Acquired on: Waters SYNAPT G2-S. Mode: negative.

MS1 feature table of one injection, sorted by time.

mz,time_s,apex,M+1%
169.087,294,2.7e2,-
224.094,294,2.3e2,-
299.150,294,2.1e2,-
219.139,295,9.3e2,-
331.116,295,5.5e2,-
247.060,295,4.7e2,-
405.211,295,4.2e2,-
355.141,295,4.0e2,-
240.124,296,2.6e3,20
273.170,296,2.2e3,-
243.124,296,1.9e3,-
371.134,296,6.4e2,-
265.106,296,6.0e2,-
204.066,296,5.1e2,-
447.224,296,4.4e2,-
459.093,296,4.4e2,30
341.159,296,3.9e2,-
415.198,296,2.8e2,-
361.150,297,2.7e3,-
429.214,297,1.7e3,20
444.189,297,1.0e3,-
417.214,297,6.7e2,25
288.127,297,6.1e2,-
203.069,297,5.9e2,-
221.118,297,5.0e2,-
183.103,297,3.4e2,-
385.150,297,3.1e2,-
376.145,297,2.6e2,-
221.079,299,3.4e3,10
199.097,299,2.9e3,14
223.061,299,2.0e3,14
391.104,299,1.1e3,-
283.050,299,7.8e2,-
245.043,299,5.4e2,-
237.053,299,4.8e2,-
123.044,299,4.3e2,-
663.264,299,4.1e2,-
453.076,299,4.0e2,-
179.071,299,3.7e2,-
289.067,299,3.4e2,-
579.115,299,2.7e2,-
267.122,299,2.4e2,-
260.098,300,2.9e3,15
268.155,300,2.7e3,14
385.187,300,2.6e3,32
381.013,300,1.0e3,-
218.083,300,3.7e2,-
455.191,300,3.6e2,-
261.099,300,2.9e2,-
370.988,300,2.6e2,-
215.107,301,2.3e3,13
327.086,301,9.0e2,-
269.139,301,6.7e2,-
759.250,301,3.8e2,-
389.055,301,3.3e2,-
369.121,301,2.9e2,-
297.172,301,2.1e2,-
245.118,302,1.3e3,-
227.107,302,1.1e3,22
483.105,302,9.1e2,32
286.166,302,6.7e2,-
251.129,302,4.9e2,-
305.065,302,4.5e2,-
197.117,302,3.7e2,-
425.148,302,3.3e2,-
227.128,302,3.2e2,-
285.137,302,3.2e2,-
284.151,303,2.9e3,16
457.078,303,1.4e3,30
409.149,303,1.4e3,-
197.082,303,6.5e2,-
607.131,303,6.5e2,-
359.172,303,5.4e2,-
393.159,303,5.1e2,-
276.088,303,4.3e2,-
281.045,303,4.1e2,-
352.139,303,3.2e2,-
857.181,303,2.8e2,57
401.181,303,2.4e2,-
324.141,304,6.8e2,-
387.111,304,6.6e2,-
153.092,304,6.4e2,-
285.134,304,5.9e2,-
431.229,304,4.1e2,-
219.065,304,4.1e2,-
259.029,304,3.4e2,-
347.187,304,3.1e2,-
146.961,304,2.3e2,-
323.137,305,1.5e3,-
373.096,305,8.4e2,-
427.198,305,5.0e2,-
345.118,305,3.8e2,-
435.223,305,3.7e2,-
206.082,305,3.6e2,-
525.067,305,2.6e2,-
343.915,305,2.3e2,-
447.127,305,2.2e2,-
461.074,306,8.7e2,34
553.192,306,8.2e2,-
273.170,306,6.5e2,-
347.208,306,6.4e2,-
225.113,306,3.0e2,-
583.257,306,2.6e2,-
608.137,306,2.5e2,-
483.056,306,2.3e2,-
407.193,306,2.2e2,-
379.143,307,2.1e3,24
787.270,307,7.7e2,47
334.129,307,7.1e2,-
201.113,307,5.0e2,-
306.135,307,4.7e2,-
425.181,307,4.1e2,-
526.042,307,2.9e2,-
629.271,307,2.7e2,-
265.144,308,2.8e3,-
270.048,308,7.6e2,-
521.132,308,5.9e2,-
333.132,308,4.6e2,-
295.131,308,2.6e2,-
332.117,308,2.4e2,-
289.166,310,7.7e2,-
375.166,310,4.4e2,-
333.155,310,2.3e2,-
451.158,311,1.9e3,25
448.219,311,1.6e3,14
199.097,311,1.6e3,15
193.035,311,1.2e3,-
361.187,311,1.0e3,19
271.116,311,7.7e2,-
157.122,311,4.6e2,-
240.124,311,4.5e2,-
513.130,311,4.2e2,-
429.175,311,3.3e2,-
357.155,311,3.2e2,-
243.160,311,2.5e2,-
477.102,311,2.1e2,-
221.079,312,9.1e2,18
389.183,312,4.6e2,-
291.002,312,3.0e2,-
637.143,312,2.5e2,-
295.155,312,2.3e2,-
467.132,312,2.2e2,-
415.197,312,2.2e2,-
264.086,312,2.2e2,-
391.197,313,2.3e3,21
483.177,313,1.8e3,27
157.087,313,1.1e3,19
443.193,313,5.7e2,-
402.994,313,5.1e2,-
196.097,313,4.8e2,-
440.169,313,4.6e2,-
271.060,313,4.0e2,-
209.044,313,2.5e2,-
271.165,313,2.4e2,-
459.188,313,2.2e2,-
200.128,314,9.0e2,-
329.027,314,8.0e2,25
320.154,314,6.2e2,-
411.169,314,5.5e2,-
457.164,314,3.7e2,-
191.110,314,3.2e2,-
395.176,314,2.8e2,-
399.165,315,3.1e2,-
352.139,315,2.6e2,-
441.171,315,2.3e2,-
475.126,315,2.2e2,-
110.032,315,2.2e2,-
289.001,315,2.1e2,-
355.139,316,3.0e3,-
284.150,316,2.5e3,-
435.224,316,1.3e3,-
334.134,316,8.2e2,28
475.087,316,6.4e2,-
269.139,316,5.5e2,-
423.128,316,3.7e2,-
162.023,316,3.6e2,-
356.116,316,2.3e2,-
373.187,317,1.2e3,-
429.213,317,7.6e2,-
313.128,317,2.5e2,-
370.150,317,2.3e2,-
136.012,317,2.1e2,-
245.139,318,1.7e3,-
154.022,318,1.3e3,-
256.155,318,1.3e3,-
262.111,318,1.1e3,-
270.135,318,8.1e2,-
283.156,318,2.5e2,-
299.185,318,2.4e2,-
222.078,318,2.2e2,-
473.145,319,2.8e3,21
339.108,319,1.0e3,17
459.224,319,5.4e2,-
266.139,320,2.7e3,-
456.158,320,1.7e3,18
263.128,320,6.8e2,-
259.097,320,5.3e2,-
417.213,320,3.1e2,-
345.155,320,2.6e2,-
347.185,320,2.6e2,-
